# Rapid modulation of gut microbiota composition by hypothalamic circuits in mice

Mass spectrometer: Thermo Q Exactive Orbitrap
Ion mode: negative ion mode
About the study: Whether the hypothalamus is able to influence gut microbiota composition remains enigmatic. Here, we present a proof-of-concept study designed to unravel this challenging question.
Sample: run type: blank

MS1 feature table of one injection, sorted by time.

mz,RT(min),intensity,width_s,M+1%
279.9604,6.67,8.4e4,71,-
305.8762,6.67,7.8e4,173,-
220.9274,6.67,6.8e4,135,-
246.9273,6.67,6.6e4,141,-
202.9297,6.67,6.5e4,142,-
154.0270,6.67,5.4e4,304,-
265.9116,6.67,4.8e4,119,-
262.9374,6.67,3.9e4,183,-
245.9473,6.67,3.7e4,84,-
136.0358,6.67,2.7e4,23,-
261.9496,6.67,2.6e4,48,-
185.0574,6.67,2.4e4,36,-
91.0288,6.72,1.0e5,26,-
182.9221,6.72,5.8e4,83,-
62.9925,6.72,3.8e4,58,-
61.9752,6.72,3.0e4,113,-
72.9933,6.78,1.3e5,274,-
151.0273,6.78,1.1e5,141,-
273.0334,6.78,1.0e5,19,-
112.9909,6.78,5.5e4,32,-
140.0115,6.78,5.1e4,138,-
209.0674,6.78,4.0e4,93,-
118.0240,6.78,3.3e4,26,-
132.8717,6.78,3.3e4,26,-
250.9262,6.78,3.2e4,32,-
187.8526,6.83,6.3e4,45,-
137.9063,6.83,5.0e4,103,-
200.9874,6.83,4.7e4,87,-
195.0520,6.83,3.3e4,145,-
228.9010,6.83,3.2e4,22,-
188.8586,6.83,3.1e4,22,-
179.9594,6.88,5.6e4,13,-
137.0118,6.88,2.7e4,32,-
180.9246,6.94,3.8e4,97,-
179.9108,6.94,2.8e4,29,-
249.9423,6.94,2.5e4,29,-
183.0052,6.99,1.1e5,22,-
120.9026,6.99,3.8e4,42,-
113.0257,6.99,2.9e4,19,-
219.9089,6.99,2.6e4,19,-
248.0798,7.04,8.8e4,22,-
138.8614,7.04,8.4e4,177,-
338.9721,7.04,5.1e4,26,-
183.0558,7.04,4.6e4,167,-
184.8952,7.04,4.3e4,238,-
94.0121,7.04,4.0e4,90,-
62.0013,7.04,2.8e4,84,-
174.0029,7.04,2.4e4,58,-
91.0230,7.10,5.6e4,26,-
497.1663,7.10,3.2e4,26,-
233.9358,7.10,2.7e4,35,-
175.0116,7.10,2.7e4,90,-
92.0107,7.15,7.0e4,51,-
195.8772,7.15,5.0e4,99,-
123.9033,7.15,4.1e4,45,-
390.8541,7.15,3.1e4,26,-
158.0582,7.15,2.8e4,61,-
124.0416,7.15,2.7e4,32,-
289.9020,7.20,1.5e5,177,-
206.9223,7.20,1.3e5,203,-
249.9216,7.20,1.2e5,174,-
254.0154,7.20,1.1e5,19,-
226.9969,7.20,1.0e5,22,-
96.9611,7.20,8.4e4,455,-
291.8990,7.20,5.7e4,103,-
222.8963,7.20,3.5e4,93,-
229.0874,7.20,3.4e4,80,-
91.0205,7.20,3.3e4,35,-
238.8933,7.20,3.3e4,42,-
176.8442,7.20,2.6e4,58,-
162.8329,7.26,6.9e4,51,-
347.8610,7.26,4.5e4,128,-
250.9201,7.26,4.0e4,103,-
156.0677,7.26,3.8e4,42,-
157.8730,7.26,3.7e4,45,-
214.8917,7.26,3.3e4,23,-
144.0466,7.26,2.5e4,22,-
172.9421,7.26,2.4e4,35,-
181.9482,7.31,4.8e4,151,-
280.8539,7.31,4.5e4,141,-
338.8131,7.42,3.0e4,19,-
295.2283,7.42,2.8e4,29,-
123.0213,7.42,2.3e4,26,-
96.9705,7.47,6.2e4,318,-
136.0358,7.47,3.5e4,26,-
184.9028,7.47,2.2e4,26,-
185.8965,7.52,6.8e4,100,-
322.8389,7.52,5.7e4,29,-
103.0410,7.52,5.2e4,112,-
195.9062,7.52,4.0e4,35,-
112.0417,7.52,3.3e4,29,-
262.8829,7.58,1.2e5,148,-
183.0006,7.58,8.5e4,109,-
224.9092,7.58,7.2e4,80,-
189.8707,7.58,6.5e4,39,-
204.9326,7.58,5.8e4,141,-
363.8347,7.58,4.3e4,77,-
374.8800,7.58,3.7e4,164,-
137.0420,7.63,4.9e4,106,-
128.0115,7.63,3.1e4,32,-
217.8781,7.69,6.1e4,61,-
174.0419,7.69,3.4e4,42,-
362.8752,7.69,3.4e4,45,-
61.9753,7.69,2.7e4,51,-
221.8429,7.74,1.1e5,99,-
256.8220,7.74,1.0e5,80,-
232.0464,7.74,3.8e4,35,-
188.9502,7.74,3.0e4,51,-
453.2860,7.74,2.9e4,77,-
182.8976,7.79,1.5e5,138,-
155.8754,7.79,8.7e4,74,-
261.8129,7.79,6.2e4,138,-
278.8572,7.79,6.2e4,109,-
194.0829,7.79,5.7e4,138,-
91.0224,7.79,5.6e4,35,-
252.9417,7.79,5.4e4,119,-
166.8616,7.79,4.5e4,135,-
90.9869,7.79,3.8e4,26,-
220.8736,7.85,1.2e5,128,-
258.8188,7.85,8.8e4,103,-
157.8730,7.85,3.6e4,71,-
128.8829,7.85,2.9e4,38,-
189.8498,7.90,8.9e4,45,-
253.8268,7.90,8.4e4,164,-
226.9096,7.90,5.9e4,109,-
187.0984,7.90,5.6e4,103,-
137.9878,7.90,5.5e4,119,-
136.8958,7.90,4.9e4,103,-
349.8578,7.90,3.8e4,19,-
173.0469,7.90,2.7e4,38,-
312.9286,7.90,2.4e4,26,-
145.0519,7.95,1.1e5,74,-
247.8923,7.95,7.1e4,80,-
138.9081,7.95,5.4e4,164,-
238.8588,7.95,4.6e4,51,-
118.0241,7.95,4.1e4,38,-
219.9088,7.95,3.9e4,74,-
187.7929,7.95,3.7e4,71,-
239.9135,7.95,3.6e4,103,-
207.9191,8.01,1.4e5,122,-
162.8332,8.01,1.4e5,48,-
222.8304,8.01,1.1e5,45,-
170.8851,8.01,9.5e4,35,-
320.8419,8.01,5.2e4,109,-
467.3015,8.01,3.6e4,55,-
172.9423,8.01,3.5e4,22,-
187.9351,8.01,3.4e4,64,-
224.8276,8.06,8.3e4,42,-
240.9024,8.06,5.8e4,99,-
201.8027,8.06,5.1e4,116,-
239.8587,8.06,4.0e4,87,-
158.0580,8.06,3.9e4,19,-
188.8664,8.06,3.4e4,39,-
299.8198,8.06,3.2e4,22,-
260.8157,8.06,2.8e4,32,-
125.8742,8.11,1.1e5,103,-
91.0131,8.11,8.5e4,51,-
205.8403,8.11,7.7e4,125,-
185.8461,8.11,4.8e4,109,-
172.0990,8.11,4.5e4,54,-
299.9191,8.11,3.4e4,48,-
136.9111,8.17,1.5e5,135,-
145.8633,8.17,8.9e4,113,-
264.8801,8.17,7.6e4,135,-
152.9875,8.17,7.2e4,212,-
279.2329,8.17,6.0e4,132,-
191.8832,8.17,5.8e4,71,-
208.8458,8.17,5.8e4,93,-
168.8331,8.17,4.5e4,119,-
193.9085,8.17,4.1e4,71,-
179.9111,8.17,3.6e4,45,-
316.8333,8.17,3.0e4,19,-
139.8739,8.22,8.7e4,103,-
207.8374,8.22,8.5e4,103,-
153.9011,8.22,5.8e4,51,-
188.9339,8.22,5.8e4,164,-
178.9214,8.22,5.0e4,116,-
238.8929,8.22,3.8e4,35,-
178.9054,8.22,3.6e4,29,-
191.9295,8.22,3.5e4,32,-
62.0015,8.22,2.2e4,26,-
177.9138,8.27,9.7e4,55,-
189.9325,8.27,9.6e4,177,-
192.8564,8.27,6.6e4,164,-
195.9064,8.27,6.0e4,39,-
214.8916,8.33,5.9e4,80,-
210.8679,8.33,5.4e4,122,-
250.9203,8.33,3.9e4,16,-
187.8737,8.38,1.5e5,106,-
319.8276,8.38,6.4e4,103,-
211.8731,8.38,5.5e4,90,-
251.8383,8.38,4.8e4,122,-
191.0108,8.38,3.5e4,42,-
156.0314,8.38,2.7e4,26,-
171.0786,8.44,5.3e4,77,-
158.0107,8.44,3.6e4,23,-
85.0047,8.44,3.3e4,35,-
312.9288,8.44,3.0e4,19,-
96.9231,8.49,8.5e4,167,-
195.8773,8.49,4.0e4,29,-
162.7845,8.49,4.0e4,39,-
165.0205,8.49,3.5e4,35,-
166.0156,8.49,3.1e4,26,-
104.9551,8.54,1.5e5,228,-
128.8794,8.54,1.3e5,125,-
267.8476,8.54,1.1e5,74,-
174.8660,8.54,6.4e4,83,-
145.9510,8.54,5.6e4,193,-
181.9008,8.54,5.5e4,177,-
169.8751,8.54,5.3e4,83,-
144.9930,8.54,4.1e4,58,-
150.9926,8.54,3.5e4,26,-
167.8348,8.54,3.2e4,42,-
248.8871,8.59,8.4e4,129,-
303.0834,8.59,7.8e4,334,-
293.8227,8.59,7.3e4,68,-
183.8492,8.59,7.0e4,80,-
160.8802,8.59,5.9e4,80,-
131.9580,8.59,5.5e4,58,-
171.8721,8.59,4.7e4,32,-
168.8765,8.59,3.7e4,45,-
240.8558,8.59,3.1e4,23,-
235.8646,8.65,1.1e5,119,-
168.9822,8.65,9.4e4,270,-
154.8819,8.65,9.1e4,58,-
222.9033,8.65,7.2e4,164,-
125.0369,8.65,6.5e4,378,-
187.9351,8.65,6.5e4,68,-
144.9246,8.65,3.7e4,26,-
237.8615,8.70,1.1e5,93,-
127.8713,8.70,7.5e4,106,-
102.9497,8.70,4.9e4,84,-
168.0676,8.70,4.6e4,45,-
160.8520,8.76,1.4e5,71,-
188.8956,8.76,1.2e5,106,-
126.0322,8.76,9.5e4,128,-
191.8633,8.76,9.3e4,151,-
210.8430,8.76,8.5e4,55,-
199.8876,8.76,6.4e4,186,-
68.9940,8.76,4.4e4,19,-
212.8398,8.76,4.3e4,71,-
258.8188,8.81,4.8e4,19,-
266.8036,8.81,4.4e4,39,-
311.7939,8.81,4.3e4,116,-
297.8233,8.86,8.6e4,48,-
295.8200,8.86,7.8e4,83,-
209.0672,8.86,7.7e4,26,-
146.9699,8.86,6.3e4,23,-
154.9294,8.86,6.2e4,122,-
193.0362,8.86,4.5e4,19,-
172.8314,8.86,3.9e4,29,-
193.8547,8.92,1.4e5,106,-
288.9752,8.92,9.2e4,19,-
183.0004,8.92,7.5e4,26,-
168.8588,8.92,6.3e4,103,-
267.9526,8.92,6.0e4,23,-
188.9502,8.92,5.0e4,93,-
187.8697,8.97,1.4e5,135,-
189.8708,8.97,1.0e5,45,-
183.0053,8.97,7.9e4,29,-
190.8557,8.97,5.4e4,125,-
245.9474,8.97,5.0e4,129,-
160.7886,8.97,4.5e4,74,-
169.8752,8.97,3.7e4,45,-
310.9322,8.97,2.8e4,29,-
62.0013,8.97,2.5e4,23,-
90.9836,9.02,1.2e5,26,-
140.0367,9.02,3.2e4,26,-
61.9752,9.02,2.6e4,87,-
289.9082,9.08,1.1e5,32,-
149.0480,9.08,9.0e4,238,-
146.9842,9.08,5.0e4,100,-
237.9580,9.13,1.5e5,13,-
268.9012,9.13,9.9e4,81,-
70.9462,9.13,8.8e4,19,-
264.8507,9.13,8.2e4,68,-
126.0210,9.18,5.6e4,305,-
268.8900,9.18,4.8e4,80,-
134.0507,9.18,4.1e4,26,-
171.0786,9.24,4.2e4,35,-
300.8274,9.24,4.0e4,22,-
160.8320,9.24,3.3e4,29,-
191.9295,9.24,3.3e4,32,-
189.8497,9.29,8.9e4,19,-
193.8801,9.29,8.9e4,13,-
298.8306,9.29,6.2e4,61,-
188.8588,9.29,5.3e4,39,-
195.8773,9.29,4.5e4,19,-
212.9365,9.29,4.4e4,64,-
210.8430,9.35,7.0e4,19,-
154.8819,9.35,6.8e4,16,-
165.0316,9.35,5.3e4,39,-
185.9720,9.35,3.2e4,39,-
190.0190,9.35,3.1e4,32,-
179.9038,9.40,1.3e5,29,-
266.8929,9.40,9.9e4,42,-
231.9439,9.40,8.5e4,16,-
228.9828,9.40,8.0e4,16,-
91.9907,9.40,7.8e4,154,-
268.8009,9.40,6.2e4,19,-
293.8229,9.40,4.7e4,19,-
84.9437,9.40,4.2e4,77,-
166.8617,9.40,4.2e4,13,-
131.9582,9.40,3.9e4,42,-
239.9039,9.40,3.8e4,61,-
147.0311,9.40,3.7e4,29,-
162.8952,9.40,3.7e4,32,-
187.8479,9.40,3.7e4,42,-
146.0294,9.40,3.6e4,29,-
130.0885,9.40,3.0e4,19,-
290.9058,9.45,5.8e4,74,-
262.8829,9.45,5.3e4,29,-
270.8981,9.45,4.1e4,61,-
290.8833,9.45,4.1e4,52,-
84.9912,9.45,3.9e4,109,-
224.9092,9.45,3.4e4,26,-
154.9485,9.51,1.4e5,39,-
276.9219,9.51,1.2e5,61,-
170.8343,9.51,8.1e4,74,-
278.9190,9.51,5.4e4,55,-
365.8895,9.51,5.4e4,45,-
329.8100,9.51,5.2e4,26,-
185.0576,9.51,3.2e4,39,-
61.9861,9.56,8.8e4,42,-
90.9898,9.56,6.6e4,35,-
137.0419,9.56,3.3e4,48,-
146.9246,9.61,5.6e4,183,-
107.9951,9.67,8.7e4,312,-
183.0554,9.67,2.5e4,26,-
233.9245,9.72,7.9e4,77,-
330.8417,9.72,4.8e4,45,-
136.0164,9.72,4.8e4,22,-
240.9025,9.72,4.6e4,61,-
382.8999,9.72,4.0e4,42,-
191.0105,9.72,3.3e4,39,-
212.9292,9.78,1.4e5,74,-
240.9457,9.78,1.1e5,58,-
229.0048,9.78,8.1e4,144,-
231.9437,9.78,7.9e4,22,-
311.9017,9.78,7.6e4,61,-
360.8797,9.78,6.8e4,58,-
159.0675,9.78,4.9e4,45,-
160.8802,9.78,4.9e4,42,-
313.8859,9.78,4.8e4,42,-
279.9298,9.78,3.9e4,32,-
442.8669,9.78,3.7e4,48,-
225.0006,9.78,3.7e4,13,-
232.0464,9.78,3.2e4,45,-
62.0012,9.78,3.0e4,67,-
228.9047,9.78,2.6e4,29,-
76.9690,9.78,2.2e4,29,-
370.8690,9.83,1.3e5,48,37
300.9121,9.83,9.1e4,64,-
124.8924,9.83,9.0e4,154,-
62.9854,9.83,6.2e4,71,-
187.9355,9.83,4.0e4,32,-
185.9484,9.83,3.1e4,35,-
174.9557,9.88,1.2e5,74,-
292.8911,9.88,1.1e5,52,-
118.9321,9.88,8.0e4,142,-
186.9347,9.88,7.7e4,58,-
122.9770,9.88,6.4e4,100,-
234.9218,9.88,6.0e4,84,-
467.3018,9.88,3.7e4,32,-
136.0358,9.88,2.9e4,19,-
200.9536,9.94,1.2e5,67,-
267.9526,9.94,1.1e5,55,-
325.8624,9.94,8.1e4,29,-
118.9054,9.94,7.5e4,74,-
157.9323,9.94,6.5e4,45,-
362.8755,9.94,6.1e4,100,-
188.9429,9.94,5.9e4,55,-
366.8571,9.94,4.9e4,26,-
149.9924,9.94,4.3e4,35,-
73.9707,9.94,3.3e4,119,-
297.9401,9.94,3.1e4,29,-
90.9837,9.99,1.3e5,26,-
61.9863,9.99,9.1e4,45,-
340.8704,9.99,5.2e4,55,-
94.0054,9.99,4.4e4,26,-
178.9783,9.99,3.7e4,77,-
238.9501,9.99,3.5e4,39,-
197.8529,9.99,3.4e4,29,-
315.9278,10.04,1.1e5,77,-
341.8360,10.04,7.4e4,45,-
300.9013,10.04,7.0e4,93,-
316.9093,10.04,6.6e4,45,-
141.9868,10.04,6.5e4,93,-
231.9439,10.04,5.9e4,35,-
385.8732,10.04,5.8e4,45,-
408.8810,10.04,5.4e4,48,-
165.0315,10.04,5.2e4,29,-
312.8990,10.04,5.2e4,58,-
152.9971,10.04,4.6e4,23,-
287.9505,10.04,3.8e4,48,-
356.9081,10.04,3.5e4,35,-
285.9084,10.04,3.5e4,23,-
61.9752,10.04,3.3e4,26,-
224.9092,10.04,3.2e4,16,-
119.0362,10.04,3.2e4,23,-
